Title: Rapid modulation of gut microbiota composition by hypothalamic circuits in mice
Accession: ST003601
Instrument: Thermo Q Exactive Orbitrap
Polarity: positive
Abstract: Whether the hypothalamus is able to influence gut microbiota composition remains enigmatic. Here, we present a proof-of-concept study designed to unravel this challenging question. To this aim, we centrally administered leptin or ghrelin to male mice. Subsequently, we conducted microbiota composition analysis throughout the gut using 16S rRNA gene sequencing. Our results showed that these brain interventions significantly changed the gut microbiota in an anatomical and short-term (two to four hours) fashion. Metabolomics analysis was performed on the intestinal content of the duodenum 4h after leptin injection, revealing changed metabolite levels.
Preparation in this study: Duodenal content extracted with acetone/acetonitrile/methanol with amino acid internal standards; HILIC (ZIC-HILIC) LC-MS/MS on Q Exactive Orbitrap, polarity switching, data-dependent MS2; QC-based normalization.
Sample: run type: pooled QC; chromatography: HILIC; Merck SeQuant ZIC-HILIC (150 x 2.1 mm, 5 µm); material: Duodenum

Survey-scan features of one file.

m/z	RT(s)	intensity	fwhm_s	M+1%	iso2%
111.092	333	4.7e4	205	-	-
430.316	333	4.5e4	19	-	-
354.263	333	4.0e4	16	-	-
299.233	333	3.7e4	23	-	-
342.264	336	9.6e5	19	21	-
245.186	336	4.9e5	13	-	-
162.103	336	3.2e5	13	-	-
114.091	336	2.7e5	49	-	-
83.081	336	1.5e5	13	-	-
154.123	336	1.3e5	16	-	-
204.113	336	9.4e4	19	-	-
158.154	336	3.6e4	26	-	-
216.196	336	3.1e4	62	-	-
135.092	336	3.0e4	23	-	-
210.112	336	2.5e4	32	-	-
60.045	339	4.1e5	29	-	-
438.321	339	1.3e5	19	29	-
382.258	339	1.3e5	16	32	-
147.115	339	1.3e5	13	-	-
256.190	339	6.1e4	10	-	-
328.248	339	5.2e4	32	-	-
123.092	339	4.7e4	45	-	-
472.277	339	4.5e4	13	-	-
135.079	339	3.6e4	79	-	-
154.097	339	3.2e4	45	-	-
193.134	339	3.0e4	26	-	-
480.277	342	9.7e5	39	29	4
498.288	342	7.4e5	39	29	-
498.324	342	5.6e5	16	24	-
536.325	342	2.3e5	36	19	-
158.118	342	2.1e5	13	-	-
414.285	342	1.4e5	16	-	-
340.248	342	8.6e4	29	-	-
271.092	342	8.0e4	13	-	-
133.330	342	7.5e4	36	-	-
416.300	342	6.8e4	19	-	-
330.263	342	6.6e4	16	-	-
139.112	342	6.0e4	26	-	-
196.133	342	4.6e4	19	-	-
550.352	342	3.6e4	19	-	-
